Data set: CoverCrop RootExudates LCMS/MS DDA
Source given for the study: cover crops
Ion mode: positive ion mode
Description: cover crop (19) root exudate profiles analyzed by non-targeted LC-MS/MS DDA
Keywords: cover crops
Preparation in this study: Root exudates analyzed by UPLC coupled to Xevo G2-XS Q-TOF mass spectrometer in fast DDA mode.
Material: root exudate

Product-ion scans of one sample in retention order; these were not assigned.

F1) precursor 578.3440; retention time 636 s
[103.039]=28 / [133.082]=55 / [135.043]=30
[222.145]=49 / [253.066]=30 / [258.818]=37
[348.256]=28 / [355.223]=39 / [443.147]=33
[447.305]=42 / [478.165]=52 / [494.345]=100
[538.366]=100 / [559.342]=36

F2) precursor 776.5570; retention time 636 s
[89.065]=17 / [117.091]=38 / [133.083]=23
[177.105]=24 / [177.114]=28 / [257.243]=15
[397.248]=24 / [583.469]=26 / [627.484]=22
[712.376]=32 / [736.038]=22 / [759.540]=36
[759.576]=15 / [776.567]=100

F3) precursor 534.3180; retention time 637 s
[121.104]=40 / [123.005]=67 / [214.190]=58
[218.175]=37 / [291.161]=100 / [292.132]=46
[304.170]=52 / [320.784]=67 / [335.088]=37
[365.047]=38 / [405.043]=46 / [451.225]=42
[470.042]=44 / [517.389]=58

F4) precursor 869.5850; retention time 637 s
[350.270]=4 / [440.529]=5 / [523.165]=4
[537.052]=4 / [568.487]=5 / [581.646]=4
[591.706]=4 / [605.158]=5 / [658.302]=4
[752.203]=14 / [825.432]=8 / [827.283]=7
[835.462]=4 / [869.593]=100

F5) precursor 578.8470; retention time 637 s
[197.074]=59 / [202.863]=80 / [275.965]=61
[292.107]=71 / [301.087]=56 / [307.177]=78
[325.830]=63 / [331.845]=56 / [331.914]=54
[343.223]=51 / [363.085]=49 / [371.209]=93
[479.799]=100 / [533.431]=90

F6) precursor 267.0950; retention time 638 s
[80.978]=28 / [95.088]=36 / [98.986]=100
[105.074]=7 / [106.073]=15 / [109.103]=7
[139.980]=10 / [149.122]=13 / [156.893]=9
[169.019]=10 / [221.122]=31 / [221.142]=18
[222.121]=8 / [250.152]=7

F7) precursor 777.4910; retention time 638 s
[128.150]=5 / [159.082]=3 / [343.220]=3
[393.191]=5 / [395.265]=4 / [447.080]=4
[567.072]=6 / [579.153]=3 / [592.599]=3
[621.894]=8 / [643.942]=3 / [674.227]=7
[733.431]=4 / [777.497]=100

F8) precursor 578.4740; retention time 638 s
[151.139]=46 / [166.097]=86 / [250.158]=45
[287.175]=50 / [289.210]=41 / [338.199]=52
[437.047]=95 / [460.054]=41 / [471.498]=61
[505.198]=45 / [537.429]=70 / [539.321]=100
[562.378]=59 / [567.322]=48

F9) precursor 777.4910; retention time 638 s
[209.051]=50 / [219.132]=39 / [329.848]=46
[421.304]=54 / [422.197]=84 / [469.261]=46
[532.340]=48 / [554.523]=89 / [584.946]=39
[626.265]=66 / [691.635]=100 / [745.962]=39
[760.425]=59 / [761.424]=66

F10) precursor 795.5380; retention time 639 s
[185.110]=17 / [232.129]=25 / [313.199]=17
[343.283]=16 / [412.219]=22 / [436.183]=27
[498.880]=42 / [629.696]=22 / [637.779]=29
[644.819]=17 / [734.320]=26 / [781.390]=27
[786.992]=28 / [795.526]=100

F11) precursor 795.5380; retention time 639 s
[140.066]=6 / [264.172]=8 / [285.111]=7
[339.232]=6 / [364.705]=7 / [432.253]=6
[455.249]=8 / [469.297]=6 / [597.401]=8
[609.355]=7 / [648.085]=6 / [695.945]=7
[778.131]=6 / [795.541]=100

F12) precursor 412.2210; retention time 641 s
[149.019]=59 / [201.008]=100 / [207.102]=67
[208.112]=56 / [231.095]=69 / [252.125]=62
[254.995]=56 / [266.168]=61 / [266.177]=62
[289.852]=77 / [293.896]=64 / [307.164]=64
[371.162]=64 / [371.266]=56

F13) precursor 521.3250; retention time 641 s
[132.923]=12 / [139.079]=7 / [153.007]=10
[208.082]=7 / [212.109]=6 / [249.922]=7
[269.140]=7 / [306.854]=6 / [318.163]=12
[321.200]=6 / [391.120]=8 / [440.130]=10
[481.334]=8 / [481.375]=100

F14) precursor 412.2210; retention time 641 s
[111.057]=75 / [131.076]=38 / [147.102]=70
[199.152]=47 / [208.113]=42 / [231.091]=46
[231.225]=61 / [266.169]=94 / [267.181]=52
[283.854]=100 / [298.004]=41 / [371.139]=34
[371.174]=52 / [371.204]=38

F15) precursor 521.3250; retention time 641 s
[133.084]=5 / [193.129]=5 / [203.110]=16
[326.952]=4 / [333.171]=4 / [409.313]=5
[441.163]=5 / [445.278]=5 / [457.239]=5
[472.327]=6 / [481.247]=5 / [481.366]=100
[482.366]=5 / [482.386]=5

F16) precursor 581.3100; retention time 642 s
[117.089]=26 / [156.103]=22 / [208.139]=20
[232.102]=18 / [243.103]=19 / [305.246]=20
[353.120]=48 / [395.148]=20 / [397.073]=25
[435.269]=100 / [475.307]=18 / [495.905]=20
[505.765]=20 / [547.755]=25

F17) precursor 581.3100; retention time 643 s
[101.060]=73 / [205.103]=32 / [224.146]=28
[301.070]=32 / [311.190]=44 / [371.177]=41
[408.213]=37 / [414.101]=29 / [420.037]=36
[435.269]=100 / [439.052]=32 / [454.331]=35
[522.025]=32 / [522.202]=37

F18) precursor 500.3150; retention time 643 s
[176.074]=85 / [177.119]=73 / [233.075]=40
[256.261]=60 / [290.145]=77 / [299.260]=46
[337.116]=58 / [373.853]=58 / [377.144]=54
[381.210]=54 / [418.119]=100 / [437.292]=73
[453.329]=44 / [454.369]=48

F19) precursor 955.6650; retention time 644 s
[173.084]=5 / [209.082]=5 / [273.115]=6
[481.253]=16 / [599.529]=7 / [630.534]=12
[719.547]=7 / [830.696]=5 / [832.576]=5
[868.962]=6 / [874.969]=6 / [876.591]=6
[942.769]=5 / [955.658]=100

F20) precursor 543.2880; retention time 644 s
[80.950]=47 / [82.032]=30 / [144.073]=30
[213.098]=33 / [219.034]=100 / [315.186]=36
[341.955]=55 / [356.099]=36 / [359.990]=32
[427.246]=33 / [442.813]=63 / [503.282]=59
[523.149]=39 / [523.278]=33

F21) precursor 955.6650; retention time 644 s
[293.192]=7 / [584.899]=10 / [621.408]=6
[664.248]=8 / [675.805]=7 / [687.426]=5
[726.788]=6 / [817.376]=6 / [825.220]=12
[924.517]=7 / [935.826]=5 / [955.677]=100

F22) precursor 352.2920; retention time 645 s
[79.057]=25 / [81.071]=33 / [91.051]=13
[91.057]=16 / [93.075]=15 / [95.086]=100
[96.089]=18 / [107.087]=28 / [109.101]=21
[109.107]=39 / [123.119]=15 / [133.103]=27
[311.268]=22 / [317.299]=18

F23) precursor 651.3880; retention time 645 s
[58.063]=20 / [147.085]=16 / [173.029]=15
[254.187]=30 / [255.104]=17 / [374.296]=28
[374.315]=21 / [374.839]=16 / [478.452]=18
[488.956]=16 / [541.843]=17 / [547.208]=18
[630.361]=18 / [651.379]=100

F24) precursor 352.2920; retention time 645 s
[67.060]=21 / [69.072]=29 / [81.071]=100
[91.052]=25 / [93.072]=19 / [95.083]=60
[95.090]=33 / [107.091]=20 / [109.101]=76
[121.102]=25 / [123.115]=52 / [131.086]=19
[133.103]=23 / [133.110]=19

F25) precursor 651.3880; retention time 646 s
[165.050]=15 / [186.125]=16 / [207.779]=17
[239.015]=27 / [302.856]=14 / [373.270]=14
[374.295]=13 / [374.315]=100 / [391.271]=17
[404.039]=16 / [471.879]=14 / [486.383]=23
[600.877]=35 / [611.197]=14

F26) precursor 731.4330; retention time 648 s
[133.091]=43 / [177.093]=100 / [319.804]=31
[485.092]=39 / [487.077]=37 / [499.915]=28
[528.120]=28 / [606.592]=33 / [609.310]=32
[621.126]=49 / [635.295]=28 / [675.769]=28
[690.676]=29 / [721.370]=37

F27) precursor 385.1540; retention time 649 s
[82.948]=46 / [123.119]=59 / [151.075]=100
[155.107]=39 / [160.882]=33 / [206.139]=33
[227.111]=75 / [237.147]=33 / [307.215]=33
[343.208]=33 / [343.729]=34 / [344.180]=33
[345.230]=33 / [368.332]=39

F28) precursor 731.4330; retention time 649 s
[89.055]=54 / [105.071]=73 / [138.058]=68
[284.953]=93 / [385.188]=71 / [400.225]=61
[539.976]=68 / [627.328]=85 / [666.245]=56
[673.189]=59 / [704.431]=100 / [705.112]=78
[710.439]=56 / [713.168]=76

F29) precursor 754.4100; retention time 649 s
[133.089]=2 / [155.110]=3 / [237.076]=1
[375.191]=2 / [511.108]=1 / [617.425]=2
[624.784]=3 / [645.988]=1 / [658.205]=1
[663.219]=1 / [670.293]=1 / [673.318]=2
[673.998]=1 / [754.420]=100

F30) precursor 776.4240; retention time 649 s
[133.092]=5 / [255.103]=2 / [276.172]=3
[399.481]=2 / [515.871]=2 / [537.796]=4
[557.160]=2 / [574.252]=2 / [666.618]=2
[714.007]=2 / [736.042]=2 / [758.572]=2
[763.051]=2 / [776.430]=100

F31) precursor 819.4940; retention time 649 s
[89.054]=5 / [205.098]=5 / [285.043]=7
[380.298]=6 / [415.070]=9 / [579.243]=6
[590.914]=6 / [603.409]=14 / [630.142]=6
[639.100]=9 / [707.234]=10 / [736.984]=5
[756.456]=8 / [819.503]=100

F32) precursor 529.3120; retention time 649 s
[133.099]=90 / [157.043]=29 / [193.198]=42
[251.131]=47 / [284.051]=76 / [353.187]=58
[371.073]=100 / [380.782]=35 / [388.938]=32
[391.298]=55 / [421.136]=42 / [447.135]=37
[471.185]=48 / [508.940]=74

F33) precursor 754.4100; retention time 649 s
[131.085]=1 / [227.135]=1 / [266.173]=3
[427.215]=2 / [475.119]=2 / [511.153]=1
[516.028]=1 / [524.867]=2 / [549.856]=1
[572.431]=1 / [597.361]=1 / [651.271]=1
[693.599]=1 / [754.420]=100

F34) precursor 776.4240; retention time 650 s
[263.143]=1 / [423.043]=1 / [472.691]=2
[475.345]=1 / [478.097]=1 / [606.005]=4
[662.267]=2 / [671.326]=3 / [688.331]=1
[696.711]=2 / [719.363]=1 / [747.942]=1
[749.830]=1 / [776.429]=100

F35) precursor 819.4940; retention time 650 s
[134.092]=5 / [217.107]=5 / [385.176]=5
[560.555]=5 / [573.021]=8 / [693.275]=5
[703.433]=8 / [713.068]=5 / [739.025]=5
[754.422]=8 / [773.458]=5 / [776.957]=8
[803.403]=5 / [819.497]=100

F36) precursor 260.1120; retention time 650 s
[107.092]=12 / [122.975]=15 / [129.068]=9
[144.960]=16 / [161.129]=11 / [163.116]=9
[178.966]=17 / [179.055]=14 / [201.039]=9
[230.108]=16 / [231.106]=36 / [232.128]=17
[244.115]=27 / [245.124]=100

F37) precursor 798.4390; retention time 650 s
[121.069]=5 / [225.124]=2 / [252.180]=3
[365.148]=2 / [460.135]=4 / [475.303]=2
[484.691]=2 / [612.046]=2 / [633.364]=5
[671.414]=6 / [711.406]=2 / [744.457]=2
[756.416]=3 / [798.448]=100

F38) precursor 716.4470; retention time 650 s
[105.067]=11 / [133.084]=10 / [157.127]=18
[195.007]=36 / [228.994]=25 / [239.127]=10
[312.262]=10 / [358.748]=12 / [401.208]=11
[406.285]=13 / [443.142]=15 / [704.039]=11
[708.291]=12 / [716.441]=100

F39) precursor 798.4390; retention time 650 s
[281.836]=2 / [416.834]=3 / [419.720]=2
[420.085]=3 / [428.172]=2 / [449.235]=3
[465.193]=2 / [604.908]=2 / [711.401]=4
[735.173]=3 / [739.628]=2 / [771.416]=4
[789.390]=2 / [798.444]=100

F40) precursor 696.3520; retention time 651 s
[91.055]=23 / [207.130]=48 / [295.161]=22
[298.864]=21 / [299.162]=100 / [323.196]=38
[375.240]=22 / [424.732]=34 / [427.997]=22
[459.850]=28 / [506.302]=26 / [572.951]=41
[666.858]=39 / [674.340]=22

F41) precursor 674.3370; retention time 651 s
[208.093]=40 / [221.132]=79 / [241.266]=100
[398.264]=41 / [441.716]=39 / [461.196]=43
[503.364]=46 / [522.805]=43 / [549.244]=79
[587.361]=45 / [638.344]=54 / [644.872]=75
[652.073]=41 / [652.321]=61

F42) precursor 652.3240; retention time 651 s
[133.090]=13 / [290.174]=12 / [416.930]=11
[546.331]=9 / [559.358]=17 / [594.332]=12
[598.390]=18 / [608.324]=15 / [630.317]=11
[630.808]=14 / [630.835]=18 / [634.743]=12
[638.055]=9 / [652.333]=100

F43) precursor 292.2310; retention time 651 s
[94.076]=48 / [95.093]=46 / [123.121]=100
[129.072]=38 / [153.072]=29 / [157.955]=49
[204.180]=30 / [219.217]=30 / [222.183]=45
[229.097]=31 / [234.109]=36 / [235.221]=40
[250.218]=39 / [251.179]=52

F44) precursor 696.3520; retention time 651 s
[173.087]=10 / [175.101]=12 / [351.078]=11
[385.180]=9 / [392.072]=13 / [544.189]=29
[573.821]=11 / [590.313]=11 / [616.115]=9
[666.867]=15 / [667.358]=21 / [674.337]=9
[687.395]=11 / [696.354]=100

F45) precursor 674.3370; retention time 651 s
[105.070]=44 / [483.201]=37 / [554.639]=30
[561.994]=32 / [592.447]=30 / [593.329]=56
[609.119]=34 / [626.713]=43 / [630.322]=42
[644.844]=100 / [650.941]=39 / [652.334]=39
[652.838]=34 / [657.253]=28

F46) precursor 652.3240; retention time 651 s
[105.069]=95 / [124.086]=33 / [138.057]=34
[149.129]=35 / [177.112]=100 / [291.149]=29
[311.207]=48 / [398.760]=29 / [434.874]=34
[611.359]=61 / [622.335]=34 / [623.345]=51
[637.101]=49 / [640.516]=34

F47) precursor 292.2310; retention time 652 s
[91.054]=38 / [95.052]=54 / [119.083]=37
[140.066]=60 / [157.090]=41 / [175.149]=35
[209.172]=49 / [223.121]=74 / [235.141]=100
[236.062]=37 / [251.176]=43 / [252.054]=65
[278.086]=54 / [292.228]=88

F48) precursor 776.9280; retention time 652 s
[433.860]=4 / [458.250]=3 / [463.760]=4
[508.833]=3 / [515.353]=3 / [622.732]=4
[626.828]=3 / [653.929]=5 / [685.271]=3
[686.924]=3 / [717.359]=3 / [735.927]=3
[759.395]=3 / [776.927]=100

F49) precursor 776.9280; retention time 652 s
[59.044]=4 / [205.143]=5 / [297.153]=5
[300.199]=6 / [385.189]=6 / [578.803]=6
[646.910]=6 / [694.963]=10 / [695.143]=5
[710.379]=5 / [714.122]=5 / [719.384]=8
[737.197]=6 / [776.939]=100

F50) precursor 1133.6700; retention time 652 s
[343.211]=5 / [789.669]=3 / [790.743]=7
[855.916]=3 / [893.925]=4 / [895.984]=4
[964.732]=3 / [1020.875]=4 / [1038.397]=7
[1090.262]=5 / [1093.492]=4 / [1112.700]=4
[1132.163]=4 / [1133.675]=100

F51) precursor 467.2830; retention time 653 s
[133.086]=4 / [165.051]=2 / [214.918]=2
[226.990]=5 / [296.154]=6 / [303.794]=2
[305.167]=4 / [341.163]=2 / [383.217]=3
[385.176]=100 / [385.931]=2 / [386.180]=14
[386.198]=5 / [426.238]=4

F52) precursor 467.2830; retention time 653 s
[323.194]=6 / [326.271]=2 / [380.233]=3
[385.178]=100 / [386.186]=21 / [427.183]=3

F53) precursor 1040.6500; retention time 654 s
[131.075]=47 / [133.087]=83 / [267.144]=58
[373.218]=50 / [563.904]=36 / [651.915]=30
[743.461]=31 / [919.559]=45 / [982.794]=36
[1023.572]=40 / [1023.608]=90 / [1024.581]=54
[1024.613]=100 / [1025.602]=40

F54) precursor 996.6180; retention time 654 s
[133.088]=4 / [177.114]=4 / [251.140]=5
[254.165]=6 / [329.205]=5 / [353.223]=9
[397.236]=4 / [869.738]=6 / [875.503]=6
[877.522]=4 / [979.578]=20 / [980.551]=9
[980.597]=10 / [996.605]=100

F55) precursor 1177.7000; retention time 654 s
[623.333]=49 / [628.525]=64 / [644.343]=62
[744.787]=85 / [777.259]=51 / [841.525]=62
[863.860]=62 / [876.085]=64 / [896.719]=100
[1011.270]=56 / [1034.994]=59 / [1092.798]=51
[1119.543]=77 / [1160.456]=56

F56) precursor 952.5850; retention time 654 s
[133.084]=11 / [177.115]=4 / [397.234]=4
[641.163]=4 / [697.428]=4 / [751.517]=6
[786.446]=4 / [803.251]=4 / [831.488]=7
[831.528]=7 / [906.835]=7 / [935.551]=18
[937.657]=4 / [952.582]=100

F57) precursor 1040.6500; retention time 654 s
[105.069]=5 / [133.092]=5 / [139.080]=4
[177.109]=6 / [265.175]=4 / [477.280]=5
[527.120]=5 / [549.106]=5 / [609.024]=4
[950.679]=7 / [1020.514]=6 / [1023.611]=14
[1024.639]=5 / [1040.639]=100

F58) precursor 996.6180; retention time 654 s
[89.058]=5 / [133.084]=6 / [225.139]=4
[251.136]=3 / [353.201]=4 / [477.277]=7
[522.298]=4 / [741.456]=5 / [875.497]=3
[875.529]=3 / [979.562]=6 / [979.592]=6
[980.570]=11 / [996.612]=100

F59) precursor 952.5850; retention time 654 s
[105.071]=7 / [131.092]=7 / [177.110]=8
[265.168]=8 / [329.180]=5 / [329.195]=7
[373.221]=7 / [477.279]=10 / [727.448]=7
[831.498]=12 / [935.575]=21 / [936.543]=7
[936.573]=15 / [952.584]=100

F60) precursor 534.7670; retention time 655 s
[184.103]=40 / [223.116]=50 / [244.876]=100
[251.110]=58 / [363.790]=40 / [376.203]=42
[391.187]=50 / [396.244]=55 / [409.342]=85
[414.205]=48 / [453.782]=47 / [482.256]=83
[498.323]=71 / [517.205]=48

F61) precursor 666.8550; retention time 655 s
[165.094]=34 / [226.165]=100 / [250.910]=27
[282.268]=21 / [388.863]=65 / [419.060]=22
[426.266]=24 / [454.773]=39 / [463.254]=30
[482.008]=21 / [504.672]=24 / [578.299]=27
[599.068]=21 / [628.144]=29

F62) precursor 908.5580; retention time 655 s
[117.095]=28 / [221.136]=24 / [225.135]=34
[329.193]=36 / [353.220]=26 / [417.245]=29
[478.288]=43 / [787.454]=22 / [787.469]=44
[788.463]=32 / [891.510]=25 / [891.550]=40
[892.524]=55 / [892.559]=100

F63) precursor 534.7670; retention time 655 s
[287.118]=69 / [341.197]=71 / [382.193]=71
[419.158]=94 / [419.243]=69 / [428.118]=66
[460.280]=74 / [464.346]=80 / [482.268]=71
[488.289]=77 / [499.363]=74 / [507.540]=100
[515.652]=83 / [517.301]=69

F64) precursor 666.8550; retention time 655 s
[155.076]=100 / [184.104]=48 / [188.110]=60
[377.283]=80 / [389.220]=60 / [424.707]=88
[425.166]=50 / [474.269]=88 / [483.262]=76
[551.068]=56 / [564.761]=50 / [603.341]=56
[618.974]=84 / [630.812]=56

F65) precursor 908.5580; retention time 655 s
[133.088]=88 / [175.099]=51 / [177.111]=69
[219.140]=52 / [221.146]=100 / [309.195]=49
[477.273]=75 / [652.500]=60 / [663.423]=54
[787.466]=74 / [788.475]=62 / [788.833]=50
[891.531]=90 / [892.520]=72

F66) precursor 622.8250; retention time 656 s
[123.118]=64 / [133.082]=39 / [140.076]=46
[261.106]=39 / [297.185]=48 / [362.860]=52
[401.049]=57 / [453.069]=43 / [457.314]=45
[516.153]=50 / [516.351]=45 / [516.732]=61
[547.168]=41 / [602.115]=100

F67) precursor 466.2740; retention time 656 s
[107.974]=3 / [196.062]=5 / [209.098]=2
[221.080]=8 / [283.049]=4 / [321.255]=3
[385.179]=100 / [395.163]=5 / [411.040]=7
[423.327]=2 / [425.220]=4 / [426.300]=3
[430.350]=3 / [438.179]=2

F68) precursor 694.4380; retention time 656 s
[146.086]=75 / [184.086]=64 / [191.124]=86
[252.882]=64 / [368.264]=79 / [386.761]=71
[408.167]=86 / [525.109]=86 / [532.979]=71
[551.669]=71 / [590.280]=75 / [612.224]=86
[681.440]=75 / [687.354]=100

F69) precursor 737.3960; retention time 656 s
[118.058]=1 / [140.066]=1 / [147.122]=3
[248.164]=1 / [398.934]=1 / [414.008]=1
[471.164]=1 / [499.157]=3 / [556.295]=1
[633.453]=1 / [643.808]=1 / [644.169]=2
[666.402]=1 / [737.405]=100

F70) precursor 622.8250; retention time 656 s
[179.094]=7 / [319.944]=10 / [365.201]=7
[379.218]=13 / [385.167]=7 / [434.766]=8
[436.187]=9 / [494.826]=8 / [501.189]=7
[561.370]=7 / [579.617]=10 / [592.277]=7
[606.612]=7 / [622.834]=100

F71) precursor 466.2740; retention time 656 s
[128.117]=9 / [149.064]=3 / [168.070]=3
[191.033]=3 / [239.146]=5 / [251.172]=4
[255.229]=8 / [255.239]=8 / [275.179]=3
[378.887]=3 / [385.178]=100 / [385.198]=15
[386.186]=4 / [449.344]=4

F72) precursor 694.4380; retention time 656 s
[155.069]=41 / [200.095]=43 / [257.152]=70
[394.812]=41 / [427.204]=43 / [448.222]=49
[493.500]=57 / [513.280]=40 / [528.241]=45
[554.337]=53 / [555.868]=100 / [560.383]=45
[600.011]=51 / [609.058]=40

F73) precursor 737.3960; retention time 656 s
[117.096]=2 / [268.730]=2 / [271.144]=1
[385.181]=1 / [440.881]=1 / [490.153]=1
[507.067]=2 / [508.261]=1 / [556.301]=1
[607.098]=2 / [643.110]=1 / [645.406]=2
[695.962]=2 / [737.401]=100

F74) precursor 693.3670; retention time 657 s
[139.075]=2 / [280.154]=3 / [338.988]=4
[395.192]=2 / [435.204]=1 / [569.292]=2
[571.748]=2 / [609.013]=2 / [623.396]=2
[636.394]=3 / [639.312]=4 / [648.447]=1
[672.441]=3 / [693.377]=100

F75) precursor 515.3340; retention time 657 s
[178.911]=26 / [207.140]=28 / [213.101]=100
[233.051]=26 / [254.821]=26 / [259.214]=31
[306.161]=28 / [319.191]=28 / [331.221]=34
[347.105]=27 / [412.012]=39 / [419.244]=84
[461.337]=27 / [505.552]=27

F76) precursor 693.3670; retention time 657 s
[117.098]=44 / [133.080]=44 / [177.121]=50
[245.080]=63 / [263.160]=87 / [313.197]=40
[337.057]=48 / [505.019]=50 / [505.292]=40
[508.834]=58 / [541.035]=40 / [551.207]=46
[595.474]=100 / [648.259]=48

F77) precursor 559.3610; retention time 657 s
[89.060]=61 / [109.083]=63 / [255.158]=49
[264.178]=44 / [291.216]=44 / [349.129]=76
[355.437]=44 / [374.044]=59 / [388.245]=46
[393.057]=51 / [419.059]=68 / [423.277]=49
[505.329]=46 / [519.230]=100

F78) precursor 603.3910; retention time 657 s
[101.057]=31 / [114.893]=37 / [205.095]=34
[253.140]=40 / [287.238]=34 / [332.190]=49
[333.180]=30 / [360.341]=37 / [417.253]=31
[431.916]=36 / [434.949]=30 / [489.273]=33
[562.237]=100 / [563.294]=46

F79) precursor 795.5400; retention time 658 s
[318.219]=4 / [366.173]=5 / [478.880]=3
[505.275]=4 / [524.481]=4 / [554.078]=3
[563.698]=4 / [612.694]=10 / [718.250]=6
[755.287]=4 / [756.429]=4 / [761.458]=4
[767.469]=5 / [795.543]=100

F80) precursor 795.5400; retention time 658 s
[128.075]=10 / [255.154]=5 / [321.240]=8
[395.279]=8 / [423.214]=6 / [606.562]=5
[633.829]=6 / [679.281]=6 / [711.454]=6
[721.232]=6 / [737.390]=6 / [753.470]=5
[755.251]=5 / [795.538]=100

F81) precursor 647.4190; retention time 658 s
[89.062]=12 / [145.131]=18 / [175.132]=25
[177.109]=9 / [215.139]=9 / [223.051]=13
[229.076]=13 / [236.126]=11 / [447.960]=13
[590.371]=21 / [602.205]=10 / [602.278]=11
[613.404]=11 / [647.414]=100

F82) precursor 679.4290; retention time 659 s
[103.074]=64 / [196.982]=41 / [404.921]=53
[419.233]=43 / [453.174]=59 / [455.243]=33
[489.737]=41 / [559.998]=50 / [613.026]=40
[623.685]=50 / [632.364]=34 / [639.058]=100
[643.384]=38 / [661.459]=43

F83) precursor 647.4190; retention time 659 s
[117.097]=39 / [171.049]=100 / [253.166]=38
[272.129]=46 / [315.196]=30 / [383.185]=34
[420.127]=47 / [420.266]=30 / [423.970]=28
[476.298]=39 / [487.334]=45 / [549.098]=28
[564.090]=30 / [565.381]=28

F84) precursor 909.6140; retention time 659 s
[381.239]=8 / [426.122]=7 / [457.935]=5
[562.822]=8 / [649.349]=5 / [726.776]=4
[760.762]=7 / [779.709]=6 / [828.010]=7
[842.445]=4 / [909.609]=100

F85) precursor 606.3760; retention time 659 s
[203.070]=56 / [233.087]=67 / [287.989]=100
[418.253]=53 / [427.209]=56 / [446.340]=100
[450.182]=67 / [482.774]=53 / [489.300]=75
[514.927]=56 / [523.067]=61 / [534.890]=72
[566.300]=58 / [601.250]=64

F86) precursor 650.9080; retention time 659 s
[190.919]=25 / [194.141]=24 / [423.102]=55
[464.274]=29 / [502.615]=30 / [521.371]=100
[531.768]=37 / [536.959]=42 / [559.895]=69
[567.334]=29 / [602.635]=33 / [610.227]=41
[610.442]=47 / [629.328]=37

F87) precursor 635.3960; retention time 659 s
[201.113]=68 / [295.057]=100 / [333.187]=74
[354.119]=55 / [392.974]=66 / [419.222]=63
[431.278]=55 / [447.896]=55 / [464.189]=55
[470.739]=71 / [490.838]=66 / [521.316]=63
[563.390]=79 / [595.013]=100

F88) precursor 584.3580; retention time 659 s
[133.091]=67 / [150.096]=95 / [151.081]=48
[164.111]=50 / [168.108]=48 / [225.878]=48
[336.268]=100 / [415.069]=55 / [416.213]=52
[456.863]=50 / [502.184]=79 / [516.975]=100
[563.353]=71 / [566.464]=55

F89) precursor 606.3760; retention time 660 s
[175.130]=29 / [304.207]=30 / [306.942]=37
[326.213]=64 / [334.191]=29 / [336.261]=25
[368.159]=33 / [443.320]=25 / [504.999]=25
[548.704]=100 / [562.133]=42 / [565.413]=28
[579.376]=43 / [600.453]=28

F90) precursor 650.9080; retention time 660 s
[219.153]=73 / [222.155]=100 / [255.740]=50
[257.191]=32 / [303.234]=30 / [323.242]=39
[371.165]=38 / [379.165]=50 / [401.155]=30
[406.183]=32 / [425.166]=30 / [442.157]=30
[464.431]=30 / [567.341]=35

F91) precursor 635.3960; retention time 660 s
[99.087]=45 / [168.110]=100 / [253.156]=45
[273.135]=57 / [377.280]=45 / [386.176]=70
[389.817]=62 / [403.035]=43 / [413.190]=68
[420.122]=57 / [431.293]=53 / [512.922]=53
[522.971]=57 / [571.819]=45
